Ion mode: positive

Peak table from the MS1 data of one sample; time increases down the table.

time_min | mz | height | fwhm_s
4.85 | 794.105 | 8.8e0 | 4
4.85 | 177.057 | 4.2e1 | 7
4.85 | 530.051 | 3.6e1 | 5
4.85 | 186.958 | 1.8e1 | 3
4.85 | 381.102 | 1.7e1 | 3
4.86 | 499.118 | 4.6e1 | 5
4.87 | 619.067 | 1.1e1 | 4
4.88 | 1595.337 | 2.2e1 | 2
4.90 | 169.977 | 1.5e1 | 4
4.90 | 115.963 | 1.2e1 | 14
4.91 | 364.224 | 4.6e1 | 3
4.91 | 347.076 | 3.1e1 | 6
4.91 | 100.509 | 1.2e1 | 13
4.93 | 185.987 | 1.7e1 | 3
4.93 | 156.977 | 6.1e0 | 3
4.93 | 107.070 | 6.1e0 | 5
4.94 | 112.016 | 2.1e1 | 16
4.95 | 201.012 | 2.8e1 | 8
4.95 | 251.190 | 1.5e1 | 3
4.96 | 419.107 | 5.1e0 | 3
4.96 | 130.969 | 3.8e1 | 29
4.96 | 581.155 | 3.5e1 | 4
4.97 | 169.983 | 1.3e1 | 5
4.98 | 339.107 | 1.9e1 | 3
4.98 | 112.019 | 1.6e1 | 5
4.99 | 155.005 | 3.6e1 | 13
5.00 | 186.962 | 3.1e1 | 10
5.00 | 331.080 | 1.4e1 | 4
5.00 | 158.009 | 1.2e1 | 7
5.00 | 802.209 | 8.1e0 | 4
5.01 | 547.131 | 1.5e1 | 4
5.01 | 801.231 | 1.2e1 | 4
5.02 | 209.156 | 1.7e1 | 3
5.02 | 177.059 | 1.3e1 | 7
5.03 | 128.955 | 3.9e1 | 9
5.05 | 609.181 | 4.6e1 | 2
5.05 | 501.189 | 1.1e1 | 5
5.06 | 201.011 | 3.2e1 | 5
5.06 | 185.991 | 2.0e1 | 12
5.07 | 102.095 | 2.3e1 | 4
5.07 | 102.023 | 7.1e0 | 4
5.08 | 130.970 | 3.9e1 | 16
5.09 | 158.010 | 6.1e0 | 3
5.10 | 207.068 | 2.7e1 | 4
5.10 | 289.102 | 2.4e1 | 5
5.10 | 654.182 | 2.3e1 | 3
5.11 | 145.052 | 2.9e1 | 3
5.11 | 103.040 | 1.9e1 | 4
5.11 | 308.110 | 1.1e1 | 4
5.12 | 127.044 | 3.1e1 | 4
5.12 | 477.134 | 2.6e1 | 4
5.12 | 625.176 | 1.6e1 | 4
5.13 | 142.971 | 1.1e1 | 3
5.14 | 801.217 | 3.9e1 | 3
5.15 | 102.094 | 3.1e1 | 24
5.15 | 201.008 | 2.4e1 | 4
5.16 | 155.001 | 3.9e1 | 3
5.17 | 169.980 | 1.8e1 | 8
5.18 | 100.510 | 1.3e1 | 13
5.18 | 201.013 | 3.1e1 | 6
5.18 | 325.101 | 7.1e0 | 2
5.19 | 112.019 | 2.2e1 | 5
5.19 | 111.985 | 1.6e1 | 8
5.19 | 171.992 | 1.1e1 | 5
5.20 | 297.225 | 3.0e1 | 3
5.20 | 477.285 | 3.0e1 | 4
5.21 | 145.934 | 1.1e1 | 5
5.21 | 509.135 | 1.1e1 | 3
5.21 | 938.279 | 8.1e0 | 4
5.22 | 659.301 | 2.0e1 | 3
5.23 | 677.299 | 1.2e1 | 6
5.23 | 263.971 | 2.9e1 | 3
5.23 | 105.037 | 2.3e1 | 3
5.23 | 114.971 | 7.2e0 | 5
5.24 | 877.249 | 1.7e1 | 3
5.24 | 115.967 | 1.4e1 | 7
5.28 | 590.086 | 2.9e1 | 4
5.28 | 1285.224 | 1.2e1 | 2
5.29 | 589.083 | 3.0e1 | 5
5.29 | 631.106 | 2.5e1 | 2
5.29 | 546.049 | 1.9e1 | 4
5.29 | 610.049 | 8.1e0 | 3
5.29 | 1531.301 | 3.8e1 | 3
5.29 | 593.044 | 2.4e1 | 4
5.32 | 689.218 | 1.7e1 | 4
5.32 | 770.250 | 6.1e0 | 5
5.33 | 466.137 | 1.2e1 | 4
5.34 | 133.102 | 1.1e1 | 3
5.34 | 128.953 | 4.2e1 | 10
5.34 | 110.018 | 1.4e1 | 11
5.34 | 159.970 | 1.4e1 | 3
5.34 | 595.145 | 1.1e1 | 5
5.34 | 158.004 | 8.1e0 | 5
5.35 | 201.012 | 3.4e1 | 9
5.36 | 102.093 | 3.5e1 | 8
5.36 | 111.983 | 1.6e1 | 3
5.36 | 655.174 | 6.1e0 | 3
5.37 | 112.960 | 1.1e1 | 9
5.37 | 127.040 | 8.4e0 | 4
5.37 | 867.294 | 5.1e0 | 5
